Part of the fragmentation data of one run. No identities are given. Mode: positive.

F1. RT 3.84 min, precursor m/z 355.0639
+++ > 40 %: 91.026,115.028,117.044,119.060,128.038,129.045,142.054,143.062,157.079,165.049,166.056,167.065,185.112. ++ 10–40 %: 103.026,105.042,116.033,131.062,144.033,155.063,156.070,169.080,171.095.

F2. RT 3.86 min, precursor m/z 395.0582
+++ > 40 %: 109.038,123.056,395.061. ++ 10–40 %: 121.040,128.040,129.046,148.065,157.079,313.127,393.061. + ≤ 10 %: 79.023,81.040,84.930,95.022,95.058,115.027,119.061,133.080,156.069,158.905,162.897,224.922.

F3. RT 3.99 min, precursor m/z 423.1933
+++ > 40 %: 423.192. + ≤ 10 %: 109.035,130.973,131.057,136.894,146.083,186.903,209.064,313.196,319.146,331.201,345.128,351.153,357.193.

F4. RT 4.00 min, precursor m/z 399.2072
+++ > 40 %: 399.207. ++ 10–40 %: 319.180,339.181,341.196. + ≤ 10 %: 115.935,121.038,130.976,157.039,167.061,187.133,191.050,220.949,244.905,268.976,307.148,315.087,332.099,340.182,352.849,355.205,362.017.

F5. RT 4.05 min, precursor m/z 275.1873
+++ > 40 %: 119.059,131.061,133.077,158.087,159.095,173.112. ++ 10–40 %: 91.026,105.043,107.058,111.054,121.074,135.056,142.054,143.061,144.070,145.077,157.079,171.096,174.116,177.106,183.097,199.131.

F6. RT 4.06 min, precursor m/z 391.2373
+++ > 40 %: 391.239. ++ 10–40 %: 349.193,389.227. + ≤ 10 %: 117.046,121.077,136.949,143.066,145.076,161.078,187.003,193.065,215.092,291.948,305.092,308.878,357.200,387.141.

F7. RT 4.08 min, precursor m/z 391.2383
+++ > 40 %: 391.240. ++ 10–40 %: 349.187,389.187,389.225. + ≤ 10 %: 81.039,107.022,109.038,145.077,148.057,159.056,163.089,177.001,199.091,207.057,284.936,300.976,325.193,349.103.

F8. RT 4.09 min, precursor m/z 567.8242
+++ > 40 %: 140.084,150.068,168.081,334.166. ++ 10–40 %: 136.089,169.084,181.113,186.091,186.130,209.113,223.130,251.124,274.133,295.154,324.181,352.175,373.226,436.245,451.248,465.283,465.788,559.320.

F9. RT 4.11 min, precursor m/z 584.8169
+++ > 40 %: 140.083,150.069,168.082,334.167. ++ 10–40 %: 70.034,141.087,169.086,170.076,186.093,215.100,295.151,335.170,352.178,436.238,447.255,482.274,558.017. + ≤ 10 %: 120.054,223.129,251.127,389.722,451.249.

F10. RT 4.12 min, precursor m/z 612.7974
+++ > 40 %: 520.242,520.743. ++ 10–40 %: 521.243,612.796. + ≤ 10 %: 150.069,308.122,461.704,511.238.

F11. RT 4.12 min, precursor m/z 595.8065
+++ > 40 %: 140.084,150.069,168.081,334.167. ++ 10–40 %: 169.086,186.093,215.100,220.117,243.098,335.167,432.739,436.237,447.256,482.276,503.251,503.751. + ≤ 10 %: 151.073,251.126,308.117,352.178,482.779,559.325.

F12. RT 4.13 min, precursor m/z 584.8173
+++ > 40 %: 140.084,150.069,168.081,334.167. ++ 10–40 %: 70.033,169.086,170.076,186.093,215.101,220.115,243.098,251.126,295.154,335.171,352.177,389.721,432.742,436.238,447.256,482.278,559.320. + ≤ 10 %: 141.087.

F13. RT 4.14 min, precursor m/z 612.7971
+++ > 40 %: 520.241,520.743. ++ 10–40 %: 521.245,612.796. + ≤ 10 %: 150.069,308.118,461.701,521.743.

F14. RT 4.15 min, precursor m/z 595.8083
+++ > 40 %: 140.083,150.069,168.081,334.167. ++ 10–40 %: 70.033,170.077,186.094,215.102,220.116,243.097,251.124,295.153,335.171,352.178,432.741,436.239,447.256,482.279,482.777,519.279,559.320. + ≤ 10 %: 223.126.

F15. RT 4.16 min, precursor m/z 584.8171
+++ > 40 %: 140.084,150.069,168.081,334.166. ++ 10–40 %: 70.033,170.076,186.093,215.101,220.116,243.098,251.124,295.153,335.170,352.178,436.238,447.255,482.277,482.780. + ≤ 10 %: 141.087,419.260,451.249,559.324.

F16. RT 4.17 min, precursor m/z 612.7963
+++ > 40 %: 520.241,520.743. ++ 10–40 %: 521.244,612.797. + ≤ 10 %: 150.069,461.701,521.744.

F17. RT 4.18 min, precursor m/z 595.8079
+++ > 40 %: 140.083,150.069,168.081,334.166. ++ 10–40 %: 70.033,169.085,170.076,186.093,215.101,220.116,243.099,251.124,295.154,335.169,352.178,432.741,436.238,447.254,482.278,482.778. + ≤ 10 %: 141.087,559.324.

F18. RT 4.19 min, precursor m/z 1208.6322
+++ > 40 %: 1208.631. ++ 10–40 %: 243.098,412.238,498.100,500.097,578.318,1023.524,1192.502,1194.504. + ≤ 10 %: 215.102,215.120,227.985,229.984,391.192,409.204,419.223,499.102,501.098,581.138,1024.528,1193.507,1195.507.

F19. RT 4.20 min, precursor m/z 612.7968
+++ > 40 %: 520.242,520.743. ++ 10–40 %: 521.244,612.796. + ≤ 10 %: 150.069,308.117,461.702,521.745.

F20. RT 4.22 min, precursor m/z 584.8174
+++ > 40 %: 140.084,150.069,168.081,334.167. ++ 10–40 %: 70.034,170.075,186.093,215.101,220.117,243.097,251.126,295.154,335.170,352.176,419.261,436.239,447.255,482.281. + ≤ 10 %: 120.055,141.087,465.265,559.324.

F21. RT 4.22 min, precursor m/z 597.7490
+++ > 40 %: 140.083,142.100,150.068,168.081,170.076,170.098,197.111,215.102,227.986,229.985,391.191. ++ 10–40 %: 120.055,142.064,158.076,167.061,243.098,334.166,361.687,388.033,409.200,419.224,455.252.

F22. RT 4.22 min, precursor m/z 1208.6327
+++ > 40 %: 1208.631. ++ 10–40 %: 215.101,215.120,243.098,391.192,409.203,412.239,498.099,499.104,500.097,578.316,1023.525,1192.501,1194.501. + ≤ 10 %: 187.103,227.985,229.984,326.141,501.102,1024.529,1193.496,1195.503.

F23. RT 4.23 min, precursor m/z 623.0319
+++ > 40 %: 540.004,623.032. ++ 10–40 %: 393.964,455.983,475.990,477.986,558.015. + ≤ 10 %: 289.930,331.943,351.951,413.970,415.967,457.981,541.008.

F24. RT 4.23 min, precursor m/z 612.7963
+++ > 40 %: 520.241,520.743. ++ 10–40 %: 521.242,612.795. + ≤ 10 %: 308.119,461.701,511.735,521.743.

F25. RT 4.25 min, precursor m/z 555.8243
+++ > 40 %: 136.088,142.099,150.069,170.097,308.151,336.183. ++ 10–40 %: 142.062,167.061,181.117,186.131,197.111,209.111,215.123,280.153,295.155,337.187,359.724,373.734,393.243,418.256,421.233,453.277.

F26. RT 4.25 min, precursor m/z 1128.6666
+++ > 40 %: 336.181,386.200,608.366. ++ 10–40 %: 150.068,209.111,215.121,308.151,337.185,387.204,412.238,495.273,499.288,609.367,699.414,700.413,1110.660,1111.662. + ≤ 10 %: 354.195,439.248,496.280,681.393,941.541.

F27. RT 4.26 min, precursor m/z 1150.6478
+++ > 40 %: 1150.646. ++ 10–40 %: 991.556. + ≤ 10 %: 120.056,168.082,196.112,251.122,334.165,335.163,386.199,436.244,519.288,583.795,622.018,964.522,992.559,993.608,994.558,996.375,1132.660,1133.621.

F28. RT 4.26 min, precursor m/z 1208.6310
+++ > 40 %: 498.099,1208.627. ++ 10–40 %: 168.082,215.100,215.119,227.985,243.097,253.140,336.180,412.237,499.102,500.096,578.317,1023.514,1192.497,1194.508,1195.506. + ≤ 10 %: 120.054,391.194,420.184,583.136,1024.541.

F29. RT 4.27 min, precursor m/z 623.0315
+++ > 40 %: 540.004,623.032. ++ 10–40 %: 331.943,393.964,413.972,415.965,455.983,475.990,477.985,558.016. + ≤ 10 %: 125.967,289.931,290.915,351.951,353.946,457.979,541.005.

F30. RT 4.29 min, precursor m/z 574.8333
+++ > 40 %: 573.302. ++ 10–40 %: 140.083,150.070,168.082,334.168. + ≤ 10 %: 181.116,186.094,200.149,209.109,223.127,307.150,379.734,415.749,437.241,437.270,447.259,465.264,472.290,472.799,509.276,572.027,573.232.

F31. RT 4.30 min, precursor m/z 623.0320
+++ > 40 %: 540.004,623.031. ++ 10–40 %: 393.963,413.971,415.966,455.982,475.989,477.985,541.007,558.014. + ≤ 10 %: 289.931,331.944,351.953,457.978,478.986.

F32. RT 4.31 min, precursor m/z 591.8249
+++ > 40 %: 140.084,150.069,168.081,334.166. ++ 10–40 %: 70.034,120.055,170.076,181.113,186.092,215.102,223.129,243.098,251.124,335.170,352.177,432.742,436.241,447.257,465.275,489.284,489.785. + ≤ 10 %: 559.321.

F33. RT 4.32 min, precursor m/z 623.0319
+++ > 40 %: 540.003,623.032. ++ 10–40 %: 393.963,413.971,415.966,455.982,475.989,477.985,558.015. + ≤ 10 %: 125.967,150.070,269.924,289.930,331.945,351.951,353.946,457.980,527.248,527.752,528.252,541.008.

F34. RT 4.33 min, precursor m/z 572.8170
+++ > 40 %: 142.099,150.069,170.097,308.149,336.181. ++ 10–40 %: 114.065,142.062,151.073,170.075,197.112,215.103,243.098,295.154,354.193,376.713,377.212,390.728,393.243,421.240,470.275,470.776,510.305.

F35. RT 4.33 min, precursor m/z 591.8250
+++ > 40 %: 140.083,150.069,168.081,334.165. ++ 10–40 %: 170.076,186.094,215.100,243.098,251.124,309.172,335.172,352.177,436.236,447.256,465.268,489.286,559.323. + ≤ 10 %: 141.086,187.104,223.127,234.133,396.728.

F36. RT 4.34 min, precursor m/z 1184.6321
+++ > 40 %: 334.165,436.238,1184.632. ++ 10–40 %: 140.083,168.081,420.180,519.277,632.366,1025.544,1168.622. + ≤ 10 %: 223.127,251.126,335.171,408.245,437.243,447.253,464.268,520.283,633.367,733.371,1026.546,1169.621.

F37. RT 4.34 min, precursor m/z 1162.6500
+++ > 40 %: 336.183,420.186,608.364. ++ 10–40 %: 150.069,170.096,215.102,215.120,243.098,308.149,337.185,412.236,421.187,495.280,496.276,609.373,733.395,734.397,958.515,1144.639,1145.638. + ≤ 10 %: 715.382,957.513.

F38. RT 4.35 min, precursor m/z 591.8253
+++ > 40 %: 140.083,150.069,168.081,334.166. ++ 10–40 %: 70.033,141.088,169.085,170.076,186.094,215.100,223.128,243.097,251.125,335.169,352.178,436.238,447.254,465.268,489.286. + ≤ 10 %: 234.134,309.172,432.741.

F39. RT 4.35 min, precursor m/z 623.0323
+++ > 40 %: 540.004,623.032. ++ 10–40 %: 393.963,413.972,455.984,475.989,477.985,527.250,558.015. + ≤ 10 %: 150.068,289.932,291.925,331.943,351.952,353.945,415.965,457.980,478.980,527.751,528.253,541.006.

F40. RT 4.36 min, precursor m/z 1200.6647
+++ > 40 %: 168.081,334.166,420.185,436.239,632.365. ++ 10–40 %: 140.084,223.126,243.098,251.124,335.170,352.178,408.242,437.240,519.280,520.279,633.374,747.410,748.412,1182.656,1183.663. + ≤ 10 %: 533.268,729.393.

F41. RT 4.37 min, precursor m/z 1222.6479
+++ > 40 %: 334.167,436.238,1222.648. ++ 10–40 %: 140.084,168.082,437.241,454.149,519.275,632.364,1037.543. + ≤ 10 %: 223.129,241.138,251.126,335.172,408.244,447.254,633.366,767.354,1038.541,1202.613,1203.607,1204.604.

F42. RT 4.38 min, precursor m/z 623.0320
+++ > 40 %: 540.004,623.032. ++ 10–40 %: 393.963,413.971,415.967,455.983,475.989,477.986,558.015. + ≤ 10 %: 269.924,289.932,290.916,331.944,351.950,457.979,527.249,527.752,541.007.

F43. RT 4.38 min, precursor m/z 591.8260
+++ > 40 %: 140.083,150.069,168.081,334.168. ++ 10–40 %: 70.033,170.075,186.093,215.099,234.133,243.100,251.124,308.120,309.169,335.173,352.179,432.737,436.245,447.255,559.323. + ≤ 10 %: 151.070,223.126,397.230.

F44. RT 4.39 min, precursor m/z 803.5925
+++ > 40 %: 327.222,345.233,363.244,599.483,617.494,618.495,635.503,636.507,653.510. ++ 10–40 %: 121.075,133.077,135.093,147.095,159.096,175.127,231.195,267.219,346.237,369.270,499.411,600.485,671.524.

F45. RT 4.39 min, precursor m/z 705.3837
+++ > 40 %: 705.383. + ≤ 10 %: 644.005.

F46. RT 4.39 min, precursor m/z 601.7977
+++ > 40 %: 140.084,168.081,285.210,334.166. ++ 10–40 %: 70.033,150.069,170.074,184.033,186.093,215.101,243.098,251.125,267.198,335.170,352.177,377.261,378.262,389.721,436.238,447.258,451.253,482.277.

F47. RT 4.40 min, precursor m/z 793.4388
+++ > 40 %: 793.439.

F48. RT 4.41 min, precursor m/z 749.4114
+++ > 40 %: 749.412. + ≤ 10 %: 140.084,437.188,537.728.

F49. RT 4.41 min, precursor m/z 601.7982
+++ > 40 %: 140.083,168.081,285.208,334.165,377.261. ++ 10–40 %: 70.033,170.078,184.034,186.093,187.130,215.102,220.115,223.128,243.095,251.126,267.196,286.212,352.179,378.265,436.241,447.253,482.277.

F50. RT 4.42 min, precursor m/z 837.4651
+++ > 40 %: 837.466. + ≤ 10 %: 748.937,757.943.

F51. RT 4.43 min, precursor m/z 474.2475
+++ > 40 %: 474.246. + ≤ 10 %: 89.029,105.042,121.040,122.040,123.017,133.061,157.059,165.071,166.066,177.098,240.100,287.131,315.161,359.189,428.165,449.222,449.722,463.232,471.240,471.740,472.243.

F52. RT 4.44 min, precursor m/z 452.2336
+++ > 40 %: 452.233. ++ 10–40 %: 105.042,121.038,449.727. + ≤ 10 %: 95.057,99.959,106.045,131.060,140.068,146.037,147.057,165.069,293.128,303.117,316.881,317.143,423.167,427.209,449.226,450.223.

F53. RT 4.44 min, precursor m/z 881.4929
+++ > 40 %: 881.492. + ≤ 10 %: 299.284,459.990,513.323,650.722,825.574.

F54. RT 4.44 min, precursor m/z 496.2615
+++ > 40 %: 496.260. + ≤ 10 %: 89.030,93.039,102.041,105.043,106.046,121.039,131.045,133.063,134.067,147.058,163.092,177.091,221.123,223.095,337.709,463.238,493.254,493.757,494.255,494.749.

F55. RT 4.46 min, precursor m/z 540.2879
+++ > 40 %: 540.289. + ≤ 10 %: 89.030,95.057,105.043,121.041,133.063,147.057,155.077,177.094,191.088,212.096,225.201,281.035,537.273,537.784,538.280.

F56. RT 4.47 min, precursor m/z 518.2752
+++ > 40 %: 518.274. + ≤ 10 %: 105.042,121.041,122.042,133.062,144.054,165.069,177.092,289.047,342.894,352.060,515.268,515.766,516.263.

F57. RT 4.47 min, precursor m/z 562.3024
+++ > 40 %: 562.301. + ≤ 10 %: 105.043,121.038,124.054,133.063,149.075,165.070,177.093,220.916,225.112,251.128,339.243,552.393,559.131,559.302,559.792,560.132,560.794.

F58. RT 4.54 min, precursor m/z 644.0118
+++ > 40 %: 264.994,283.006,463.215,481.228,644.011. ++ 10–40 %: 194.986,203.034,343.188,357.049,361.264,401.257,402.258,464.221,602.025. + ≤ 10 %: 121.078,284.006,361.193,362.269,491.181,551.208,600.992,627.280.

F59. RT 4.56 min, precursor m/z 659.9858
+++ > 40 %: 479.184,497.194. ++ 10–40 %: 480.184,498.196. + ≤ 10 %: 343.183,361.192,481.187,485.201,499.197.

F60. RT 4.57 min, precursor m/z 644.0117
+++ > 40 %: 264.994,283.005,463.220,481.233,644.008. ++ 10–40 %: 95.057,129.045,194.985,203.033,236.908,357.042,361.268,401.261,464.220,602.025. + ≤ 10 %: 120.944,121.077,385.265,465.226,482.238,600.988,625.277.

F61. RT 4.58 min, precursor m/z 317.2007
+++ > 40 %: 225.026. ++ 10–40 %: 105.042,107.059,119.060,131.061,133.076,135.057,135.091,145.078,151.051,157.077,161.074,169.080,173.113,175.091,183.098,197.116,207.016,223.048,226.028,227.025,299.049.

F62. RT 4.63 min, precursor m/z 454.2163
+++ > 40 %: 454.215. ++ 10–40 %: 199.978,282.268. + ≤ 10 %: 125.997,140.043,166.954,182.951,194.912,209.963,210.167,210.969,211.976,217.988,283.270,367.168,387.148,405.157,406.164,407.158,423.163,424.166,429.169.

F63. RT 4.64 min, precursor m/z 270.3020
+++ > 40 %: 270.302. ++ 10–40 %: 186.203. + ≤ 10 %: 102.100,184.186,187.205.

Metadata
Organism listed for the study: Rivulariaceae
Acquired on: maXis
Study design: Extracts and solid-phase extraction (SPE) fractions of cyanobacteria (Rivulariaceae) were analysed by LC-MS/MS for molecular networking. The runs include crude extracts, SPE fractions, methanol blanks and QC samples; no treatment comparison is designed.
Run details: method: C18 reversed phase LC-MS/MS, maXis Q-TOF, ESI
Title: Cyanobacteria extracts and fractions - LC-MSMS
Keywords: Rivulariaceae, Cyanobacteria
